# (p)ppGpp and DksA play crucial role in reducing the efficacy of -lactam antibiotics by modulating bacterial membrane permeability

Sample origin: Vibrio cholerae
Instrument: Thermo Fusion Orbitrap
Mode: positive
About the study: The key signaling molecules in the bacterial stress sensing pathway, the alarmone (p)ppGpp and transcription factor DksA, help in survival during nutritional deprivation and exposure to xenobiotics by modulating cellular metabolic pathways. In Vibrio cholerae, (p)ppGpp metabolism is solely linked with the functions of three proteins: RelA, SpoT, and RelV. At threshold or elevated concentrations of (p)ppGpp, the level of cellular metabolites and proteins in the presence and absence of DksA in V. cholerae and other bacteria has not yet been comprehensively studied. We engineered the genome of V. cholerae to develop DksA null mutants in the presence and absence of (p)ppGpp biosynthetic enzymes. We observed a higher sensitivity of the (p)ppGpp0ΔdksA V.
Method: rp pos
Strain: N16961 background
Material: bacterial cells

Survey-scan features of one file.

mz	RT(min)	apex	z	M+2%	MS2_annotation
136.0734	9.03	5.9e4	-	-
167.1067	9.03	5.1e4	-	-
79.0214	9.06	1.5e5	-	-
309.2037	9.06	9.5e4	-	-
335.2541	9.06	5.4e4	1	-
193.1587	9.12	2.5e5	1	-
233.1512	9.12	1.7e5	-	-	C13H22NaO2+
301.1410	9.12	4.9e4	-	-
245.0786	9.15	9.6e5	1	-
223.0966	9.15	3.1e5	-	-
177.0547	9.15	2.9e5	-	-
149.0234	9.15	9.7e4	-	-
298.2433	9.15	6.5e4	-	-
97.1013	9.15	5.7e4	-	-
163.0390	9.15	4.9e4	-	-
213.1461	9.18	1.2e5	-	-
268.1545	9.21	6.2e5	1	-
273.1098	9.21	5.0e5	1	-
191.1067	9.21	1.1e5	-	-	C12H15O2+
213.0887	9.21	6.7e4	-	-
282.2041	9.24	7.5e5	1	-
250.1778	9.24	2.3e5	-	-
301.1047	9.24	1.2e5	-	-
219.1356	9.24	5.6e4	-	-
228.1960	9.26	1.2e6	1	-	C13H26NO2+
255.1593	9.26	8.9e5	1	-	C14H23O4+
277.1412	9.26	8.7e5	1	-	C14H22NaO4+
162.0762	9.26	4.6e5	-	-	C6H12NO4+
272.1857	9.26	4.2e5	-	-	C14H26NO4+
197.1536	9.26	5.9e4	-	-
134.0813	9.26	4.8e4	-	-
158.1541	9.29	9.6e5	-	-	C9H20NO+
180.1359	9.29	2.2e5	-	-
247.1305	9.29	1.8e5	1	-	C13H20NaO3+
193.1199	9.29	1.3e5	1	-
195.1380	9.29	1.0e5	-	-
171.1380	9.29	1.0e5	-	-
482.3243	9.29	8.1e4	1	-
242.1751	9.29	7.4e4	-	-
215.1254	9.29	6.7e4	-	-
253.0836	9.29	5.9e4	-	-
261.1461	9.29	4.8e4	-	-
409.1622	9.32	3.8e5	-	-
404.2069	9.32	3.8e5	-	-	C22H30NO6+
387.1802	9.32	2.1e5	-	-	C22H27O6+
217.1199	9.32	5.9e4	-	-
223.1330	9.32	5.7e4	-	-
321.1310	9.35	7.1e4	-	-
274.2742	9.38	3.3e7	1	1
318.3005	9.38	3.9e6	1	-
296.2560	9.38	3.0e5	-	-
235.1693	9.38	1.4e5	-	-	C15H23O2+
179.1067	9.38	8.9e4	-	-
289.1410	9.38	5.5e4	-	-
649.5262	9.41	1.3e6	-	-
272.2585	9.41	2.3e5	-	-	C16H34NO2+
223.1693	9.41	7.0e4	-	-
244.2635	9.41	6.0e4	-	-
376.2597	9.44	3.1e7	1	-	C21H34N3O3+
398.2416	9.44	1.5e7	1	-
393.2863	9.44	1.3e7	1	2
773.4937	9.44	6.3e6	-	-
768.5381	9.44	3.2e6	1	-
775.5000	9.44	7.6e5	-	-
421.3173	9.44	5.2e5	1	-
537.3283	9.44	4.8e5	1	-
605.5000	9.44	4.5e5	-	-
449.3486	9.44	4.4e5	1	-
460.2119	9.44	3.1e5	-	-
414.2154	9.44	2.0e5	-	-
455.3017	9.44	1.8e5	-	-
463.3279	9.44	1.2e5	-	-
672.4923	9.44	6.9e4	-	-
230.2479	9.47	1.6e6	1	-
225.1961	9.47	5.9e4	-	-
225.1486	9.47	4.9e4	-	-
241.1411	9.50	1.0e6	-	-	C11H22NaO4+
437.1935	9.50	3.6e5	-	-
219.1591	9.50	3.5e5	-	-	C11H23O4+
415.2116	9.50	2.6e5	-	-
235.1329	9.50	5.7e4	-	-
311.1854	9.53	4.5e5	-	-	C17H27O5+
251.1279	9.53	3.9e5	-	-	C14H19O4+
333.1673	9.53	3.4e5	-	-
273.1098	9.53	3.2e5	-	-	C14H18NaO4+
583.2552	9.53	2.7e5	1	-
277.1800	9.53	1.3e5	1	-
415.3168	9.53	1.0e5	-	-
317.1724	9.56	3.8e5	1	-
175.1118	9.56	5.6e4	-	-
288.2898	9.59	2.8e5	1	-
295.1905	9.59	2.7e5	-	-
217.1224	9.59	8.0e4	-	-
201.1250	9.59	7.1e4	-	-
304.3000	9.62	3.7e6	1	-	C21H38N+
271.1305	9.62	6.5e4	-	-
170.0965	9.62	6.3e4	-	-
201.1275	9.62	5.2e4	-	-
244.2635	9.65	5.1e4	-	-
432.2383	9.68	4.7e6	1	4
437.1936	9.68	4.6e6	1	4
415.2117	9.68	3.5e6	1	3
576.2803	9.68	5.9e5	1	-	C30H42NO10+
149.0961	9.68	4.8e5	-	-
249.1849	9.68	3.5e5	-	-	C16H25O2+
460.2693	9.68	2.9e5	1	-	C26H38NO6+
494.2536	9.68	2.5e5	-	-	C29H36NO6+
453.1674	9.68	1.7e5	-	-
181.1587	9.68	1.3e5	-	-
502.2799	9.68	1.3e5	-	-
488.3006	9.68	8.3e4	-	-
548.2854	9.68	8.1e4	-	-
203.1406	9.68	6.0e4	-	-
195.1016	9.71	1.7e5	-	-
299.1618	9.71	6.4e4	-	-
239.1617	9.73	2.5e5	1	-
315.1566	9.73	1.8e5	-	-
233.1537	9.73	1.5e5	-	-	C15H21O2+
412.3210	9.73	1.1e5	-	-
273.1098	9.73	7.6e4	-	-
302.3055	9.76	3.0e7	1	2
346.3317	9.76	2.4e6	1	-
369.3112	9.76	5.0e5	1	-	C21H41N2O3+
293.1748	9.76	2.3e5	-	-	C17H25O4+
760.4863	9.76	6.6e4	1	-
288.2533	9.76	6.4e4	-	-
688.4913	9.76	6.0e4	-	-
738.5043	9.79	4.4e5	1	-	C39H74NO8P [M+Na]+
300.2899	9.79	1.6e5	-	-
228.1958	9.79	8.1e4	-	-
272.2948	9.79	7.8e4	-	-
256.2999	9.79	6.3e4	-	-
251.1265	9.79	5.2e4	-	-
258.2792	9.82	4.8e6	1	-
716.5228	9.82	4.3e6	1	-	PE 34:2, C39H74NO8P [M+H]+
392.2545	9.82	3.2e5	-	-
179.1430	9.82	2.9e5	1	-	C12H19O+
101.0033	9.82	8.1e4	-	-
286.2741	9.82	5.2e4	-	-
343.2957	9.85	3.6e6	1	-	Lauramidopropyl betaine, C19H38N2O3 [M+H]+
377.7384	9.85	1.4e5	2	-
569.5697	9.85	1.1e5	-	-
243.1355	9.88	8.8e4	-	-
221.1537	9.88	7.4e4	-	-	C12H22NaO2+
369.7497	9.88	7.2e4	-	-
385.7245	9.88	6.6e4	-	-
199.1693	9.91	5.4e5	1	-	C12H23O2+
221.1512	9.91	4.3e5	-	-	C12H22NaO2+
261.1461	9.91	1.8e5	-	-	C14H22NaO3+
181.1587	9.91	1.8e5	-	-
332.3313	9.94	2.8e6	1	-	C23H42N [M]+
316.3211	9.94	5.9e5	1	-	C19H42NO2+
203.1431	9.94	4.1e5	1	-	C14H19O+
225.1250	9.94	1.4e5	-	-	C14H18NaO+
251.1643	9.97	2.0e5	-	-	C15H23O3+
296.2220	9.97	1.8e5	-	-
215.1406	9.97	1.4e5	-	-
287.2006	9.97	7.1e4	-	-
272.2948	10.00	6.2e4	-	-
299.1618	10.00	6.0e4	-	-
512.5039	10.03	2.9e6	1	6	C32H66NO3+
235.1693	10.03	6.5e5	1	-
277.1799	10.03	3.8e5	-	-	C17H25O3+
568.5663	10.03	2.8e5	-	-	C36H74NO3+
326.3783	10.03	1.8e5	-	-
354.3367	10.03	1.4e5	-	-	C22H44NO2+
540.4472	10.03	8.3e4	-	-
413.3238	10.03	7.8e4	-	-
501.3762	10.03	7.4e4	-	-
545.4024	10.03	5.8e4	-	-
370.7576	10.03	5.7e4	-	-
584.4734	10.03	5.6e4	1	-
442.2565	10.03	5.2e4	-	-
291.1947	10.03	5.2e4	-	-
589.4285	10.03	4.9e4	-	-
193.1587	10.06	4.3e5	1	-	C13H21O+
457.3500	10.06	8.4e4	-	-
678.5068	10.06	8.4e4	-	-
496.4209	10.06	7.5e4	1	-
452.3947	10.06	5.6e4	-	-
330.3368	10.09	6.2e7	1	2
374.3630	10.09	4.9e6	1	-
352.3186	10.09	3.3e5	-	-
740.5207	10.09	3.2e5	1	13
706.5017	10.09	3.1e5	1	10	C37H73NO9P+
634.4442	10.09	1.9e5	1	9	PE 28:1, C33H64NO8P [M+H]+
249.1849	10.09	1.4e5	-	-
424.2459	10.09	1.4e5	-	-	LPE 14:1, C19H38NO7P [M+H]+
766.5357	10.09	1.1e5	1	17
771.5150	10.09	1.1e5	1	11
743.4833	10.09	9.7e4	1	16
721.5015	10.09	8.1e4	1	-
163.1118	10.09	5.7e4	-	-
300.3261	10.12	2.0e5	-	-
337.2350	10.12	8.3e4	-	-
269.2113	10.12	5.8e4	-	-
391.7540	10.12	5.3e4	-	-
286.3105	10.15	4.8e6	1	-
200.2009	10.15	6.3e5	-	-
284.3312	10.15	1.1e5	-	-
244.2271	10.17	9.0e5	-	-	N-lauroylethanolamine, C14H29NO2 [M+H]+
298.3105	10.17	3.6e5	1	-	C19H40NO+
372.3472	10.17	2.8e5	1	-
79.0214	10.17	1.5e5	-	-
270.3155	10.17	9.4e4	-	-
191.1430	10.17	6.9e4	-	-
356.3525	10.20	5.9e6	1	2
304.2999	10.20	4.6e5	1	-
400.3786	10.20	3.8e5	1	-	C24H50NO3+
311.1263	10.20	2.5e5	1	-
267.1719	10.20	2.3e5	-	-	C12H27O4P [M+H]+
549.4878	10.20	1.7e5	1	-	C35H65O4+
242.2842	10.20	1.3e5	-	-
289.1539	10.20	8.7e4	-	-
766.5591	10.20	8.3e4	1	-
337.1357	10.20	8.1e4	-	-
468.2721	10.20	8.0e4	-	-
738.5278	10.20	7.6e4	1	-
978.6443	10.20	6.3e4	-	-
385.1343	10.20	5.7e4	-	-
353.1080	10.20	5.0e4	-	-
402.3578	10.20	4.8e4	-	-
279.1592	10.23	1.7e6	1	-
301.1411	10.23	1.5e6	1	-
149.0234	10.23	2.5e5	-	-
388.3422	10.23	1.7e5	1	-
205.0859	10.23	1.7e5	-	-	C12H13O3+
74.0966	10.23	1.2e5	-	-
324.2170	10.23	6.7e4	-	-
163.0390	10.23	5.6e4	-	-
663.4540	10.23	5.3e4	-	-
344.3161	10.26	3.3e6	1	-
312.3261	10.26	3.6e5	1	-	C20H42NO+
362.3265	10.26	5.4e4	-	-
371.3269	10.29	6.7e5	1	-	Myristamidopropyl betaine, C21H43N2O3 [M]+
367.2819	10.29	2.6e5	1	-
272.2220	10.29	1.3e5	-	-
321.1495	10.29	1.2e5	-	-
271.2268	10.29	7.9e4	1	-
293.2085	10.29	7.5e4	-	-
345.3000	10.29	5.6e4	-	-
343.1315	10.32	7.1e4	-	-
271.1694	10.35	1.9e5	-	-
270.2792	10.35	1.2e5	-	-	C17H36NO+
356.7419	10.35	6.6e4	2	-
228.1959	10.35	4.8e4	-	-
426.2616	10.38	1.5e6	1	3
378.7464	10.38	1.2e5	2	-
448.2435	10.38	1.0e5	-	-
285.2424	10.38	7.3e4	-	-
358.3681	10.41	3.4e7	1	3	C22H48NO2+
718.5384	10.41	4.1e6	1	11	PE 34:1, C39H76NO8P [M+H]+
402.3944	10.41	3.3e6	1	-
712.4888	10.41	4.4e5	1	8
680.4862	10.41	2.2e5	1	10
364.7306	10.41	1.9e5	2	-
372.7168	10.41	6.5e4	2	-
386.7326	10.41	5.1e4	2	-
690.5071	10.44	7.5e6	1	6
744.5536	10.44	1.7e6	1	11
221.1900	10.44	9.6e4	-	-
704.4861	10.44	9.6e4	1	-
328.3575	10.47	1.5e5	-	-
293.1748	10.47	1.3e5	-	-
315.1567	10.47	1.3e5	-	-
428.4099	10.47	6.2e4	-	-
314.3418	10.50	1.3e6	1	-
205.1587	10.50	6.4e5	1	-	C14H21O+
123.0805	10.50	1.3e5	-	-
328.3211	10.50	9.4e4	-	-
312.3625	10.50	5.1e4	-	-
452.2774	10.53	5.9e6	1	3	LPE 16:1, C21H42NO7P [M+H]+
384.3474	10.53	2.2e6	1	3	C23H46NO3+
338.3418	10.53	6.9e5	1	3	C22H44NO+
406.3293	10.53	6.3e5	1	3	C23H45NNaO3+
474.2592	10.53	3.1e5	1	-	C21H42NO7P [M+Na]+
298.3469	10.53	2.4e5	1	-
270.3156	10.53	2.2e5	-	-
545.4161	10.53	5.8e4	1	-
429.4051	10.53	5.3e4	-	-
311.2581	10.56	1.8e5	1	-	C19H35O3+
372.3474	10.59	3.8e6	1	-
466.5346	10.59	1.8e5	1	-
416.3735	10.59	1.7e5	-	-	C24H50NO4+
335.1652	10.59	1.7e5	1	-
483.2718	10.59	1.3e5	1	-
357.1471	10.59	8.8e4	1	-
505.2536	10.59	8.8e4	1	-
465.2611	10.59	7.4e4	1	-
686.4731	10.62	3.8e5	1	-	C35H70NO8P [M+Na]+
309.2036	10.62	2.6e5	1	-
355.2150	10.62	1.5e5	-	-
377.1968	10.62	6.9e4	-	-
287.2217	10.62	6.6e4	-	-
304.2483	10.62	6.1e4	-	-
284.2948	10.65	3.2e5	1	-
664.4914	10.68	1.0e7	1	8	PE 30:0, C35H70NO8P [M+H]+
293.2086	10.68	1.9e5	-	-
688.4913	10.70	6.1e6	1	-
710.4727	10.70	2.2e5	1	-
351.7228	10.70	2.1e5	2	-
259.2056	10.70	1.4e5	-	-
319.2843	10.70	1.0e5	-	-
421.2229	10.70	9.3e4	-	-
423.2411	10.70	5.4e4	-	-
381.2976	10.73	1.4e6	1	-
341.3051	10.73	8.4e5	1	-	C21H41O3+
359.3156	10.73	3.4e5	1	-	MG 18:0, C21H42O4 [M+H]+
455.3342	10.73	2.1e5	1	-
415.3418	10.73	8.3e4	-	-
450.3789	10.73	6.7e4	-	-
359.7471	10.73	5.2e4	2	-
376.3422	10.73	5.0e4	-	-
399.3582	10.76	2.2e5	-	-
363.7228	10.76	1.2e5	2	-
465.2494	10.76	1.0e5	-	-
443.2678	10.76	9.7e4	-	-
228.2322	10.76	6.9e4	-	-
364.2612	10.79	2.8e5	-	-
299.2581	10.79	1.3e5	-	-
321.2400	10.79	9.6e4	-	-
313.2738	10.79	6.9e4	-	-
371.2582	10.79	6.7e4	-	-
303.2319	10.79	6.3e4	-	-
355.7340	10.79	5.2e4	2	-
429.3187	10.82	8.7e4	-	-
323.2557	10.82	5.3e4	-	-
456.4412	10.85	1.2e6	1	4	C28H58NO3+
283.2632	10.85	1.2e5	1	-
714.5051	10.85	5.4e4	-	-
692.5227	10.88	1.4e6	1	9	PE 32:0, C37H74NO8P [M+H]+
594.5820	10.88	1.4e5	1	-	C38H76NO3+
350.7150	10.88	7.5e4	2	-
366.3731	10.88	6.3e4	1	-
419.2769	10.88	5.3e4	-	-
662.4758	10.91	3.2e6	1	-
454.2929	10.91	4.7e5	1	-	LPE 16:0, C21H44NO7P [M+H]+
684.4572	10.91	1.3e5	1	-
546.4001	10.91	9.8e4	1	-
590.4263	10.91	9.5e4	1	-
634.4529	10.91	9.3e4	1	-
608.4287	10.91	8.8e4	1	-
507.3292	10.91	8.3e4	-	-
595.3818	10.91	7.5e4	-	-
722.5048	10.91	7.3e4	-	-
502.3739	10.91	7.3e4	-	-
463.3029	10.91	7.2e4	-	-
639.4081	10.91	6.6e4	1	-
551.3554	10.91	6.3e4	-	-
678.4790	10.91	6.2e4	-	-
458.3476	10.91	5.3e4	-	-
683.4340	10.91	5.0e4	-	-
325.2350	10.94	1.1e6	1	-
730.5378	10.94	8.1e5	1	-	PE 35:2, C40H76NO8P [M+H]+
303.2530	10.94	2.0e5	-	-
558.4367	10.94	1.2e5	-	-	C31H60NO7+
349.1809	10.94	1.1e5	1	-
285.2424	10.94	8.2e4	-	-
261.2213	10.94	8.1e4	1	-
371.1628	10.94	5.7e4	1	-
377.7385	10.97	1.0e5	-	-
717.4680	10.97	1.0e5	1	-
712.5124	10.97	6.8e4	1	-
256.2635	11.00	3.8e5	1	-
428.3371	11.00	1.1e5	-	-
310.3105	11.00	9.6e4	-	-
523.4721	11.03	2.4e5	1	7	C33H64O5 [M+H-H2O]+
512.4157	11.03	2.2e5	1	-	C26H58NO8+
556.4418	11.03	1.9e5	-	-
468.3895	11.03	1.8e5	1	-
473.3449	11.03	1.6e5	1	-
517.3711	11.03	1.6e5	1	-
600.4681	11.03	1.6e5	1	-
429.3188	11.03	1.5e5	1	-
533.4429	11.03	1.4e5	1	-
561.3972	11.03	1.3e5	1	-
644.4944	11.03	9.8e4	1	-
605.4228	11.03	9.8e4	1	-
424.3633	11.03	9.6e4	-	-
495.3893	11.03	8.6e4	-	-
336.3262	11.03	7.8e4	-	-
451.3630	11.03	7.7e4	1	-
649.4498	11.03	7.6e4	1	-
539.4154	11.03	6.4e4	-	-
450.3190	11.03	5.9e4	-	-
376.1741	11.03	5.6e4	-	-
381.2976	11.06	2.7e7	1	3
454.2929	11.06	9.2e6	1	3	LPE 16:0, C21H44NO7P [M+H]+
739.6058	11.06	5.7e6	1	12
376.3423	11.06	5.2e6	1	2	MG 18:0, C21H42O4 [M+NH4]+
341.3051	11.06	2.1e6	1	-
480.3085	11.06	8.6e5	1	-	LPE 18:1, C23H46NO7P [M+H]+
397.2715	11.06	4.4e5	1	5
557.4436	11.06	3.2e5	-	-
427.2905	11.06	2.8e5	1	13
476.2748	11.06	2.0e5	-	-
577.5196	11.06	1.8e5	1	8
496.3397	11.06	1.4e5	1	-
732.5445	11.06	1.1e5	1	19
404.3735	11.06	1.1e5	-	-
